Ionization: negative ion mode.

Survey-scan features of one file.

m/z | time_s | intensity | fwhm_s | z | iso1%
705.479 | 702 | 7.7e0 | 6 | - | -
123.907 | 702 | 7.1e0 | 5 | - | -
144.926 | 703 | 3.6e1 | 26 | - | -
114.939 | 703 | 1.9e1 | 6 | - | -
792.445 | 703 | 5.1e0 | 5 | - | -
199.854 | 704 | 2.2e1 | 8 | - | -
505.263 | 704 | 1.9e1 | 5 | - | -
169.883 | 704 | 5.1e0 | 5 | - | -
206.975 | 705 | 2.4e1 | 10 | - | -
200.857 | 705 | 1.2e1 | 5 | - | -
109.944 | 705 | 6.1e0 | 4 | - | -
127.934 | 706 | 9.1e0 | 4 | - | -
654.356 | 706 | 7.1e0 | 6 | - | -
123.941 | 706 | 5.5e0 | 4 | - | -
485.286 | 707 | 2.0e1 | 7 | - | -
173.873 | 707 | 1.1e1 | 3 | - | -
129.937 | 707 | 8.7e0 | 2 | - | -
136.892 | 707 | 6.1e0 | 4 | - | -
102.953 | 708 | 2.1e1 | 4 | - | -
114.942 | 709 | 1.8e1 | 2 | - | -
653.377 | 709 | 1.6e1 | 4 | - | -
505.267 | 709 | 2.4e1 | 5 | - | -
266.158 | 709 | 7.1e0 | 9 | - | -
142.942 | 709 | 6.7e0 | 4 | - | -
136.895 | 710 | 1.1e1 | 9 | - | -
101.938 | 711 | 1.9e1 | 9 | - | -
134.899 | 711 | 1.7e1 | 6 | - | -
705.468 | 711 | 9.1e0 | 3 | - | -
137.011 | 712 | 3.5e1 | 24 | - | -
102.950 | 712 | 3.1e1 | 8 | - | -
199.859 | 712 | 2.8e1 | 5 | - | -
173.872 | 712 | 1.5e1 | 5 | - | -
187.852 | 712 | 8.9e0 | 5 | - | -
288.785 | 712 | 5.1e0 | 4 | - | -
117.931 | 712 | 4.4e1 | 54 | - | -
146.938 | 712 | 1.9e1 | 6 | - | -
216.860 | 713 | 8.1e0 | 3 | - | -
154.937 | 713 | 5.1e0 | 5 | - | -
173.930 | 713 | 9.1e0 | 2 | - | -
815.506 | 713 | 9.1e0 | 3 | - | -
